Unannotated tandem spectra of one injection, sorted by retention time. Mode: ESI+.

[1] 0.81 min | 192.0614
128.0190   100, 146.0294   28
105.9630   24, 106.9663   13
168.9665   10, 150.9561   10
167.9629   9, 149.9523   8
110.0086   7, 151.0348   7
100.0244   4, 118.0347   2
106.9600   2, 105.0030   2
169.0455   1, 86.9932   1
107.9598   1

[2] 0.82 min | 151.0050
128.0191   100, 100.0245   27
146.0294   23, 110.0087   13
105.0033   11, 118.0348   11
86.9929   7, 82.0141   6
68.9825   3, 123.0137   2

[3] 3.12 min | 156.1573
156.1575   100, 115.9640   21
113.9636   15, 114.9660   14
132.9760   12, 133.9744   11
131.9740   10, 73.0764   8
72.9375   7, 74.0797   5
90.9479   4, 73.9379   3
74.9380   3, 92.9482   2
91.9485   1, 108.9582   1
74.0735   1, 83.0857   1

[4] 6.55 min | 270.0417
247.0255   100, 135.0438   28
68.0230   18, 137.0494   16
270.0417   14, 136.0471   12
265.0370   11, 229.0147   5

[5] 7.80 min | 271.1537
211.1324   100, 271.1513   85
253.1424   60, 235.1319   24
179.1057   17, 193.1222   16
207.1378   13, 153.0900   10
211.0748   9, 81.0701   9
217.1230   9, 151.1111   8
133.1009   8, 183.0793   8
221.0581   7, 155.0703   7
107.0857   7, 83.0492   6

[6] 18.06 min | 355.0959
156.1379   100, 57.0704   50
355.0959   35, 100.0758   11

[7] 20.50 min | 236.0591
172.1150   100, 116.0528   72
236.0589   29, 57.0704   25
59.9908   12, 97.0019   1

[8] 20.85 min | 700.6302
143.0158   100, 413.3072   53
55.0184   32, 89.0058   24
105.0006   23, 683.5977   22
115.0211   20, 161.0264   11
57.0704   10, 71.0860   8
85.1013   7, 431.3212   6
73.0288   5, 111.1168   3
97.1013   3, 123.0109   3
430.3042   3, 429.3014   3

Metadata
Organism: Solanum
MS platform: Q Exactive Plus
Preparation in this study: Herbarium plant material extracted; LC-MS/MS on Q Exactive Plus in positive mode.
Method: positive mode, Q Exactive Plus
Material: herbarium plant specimen
Dataset: RFA Herbarium Solanum samples 2018
Tags: Solanum, Herbarium
Accession: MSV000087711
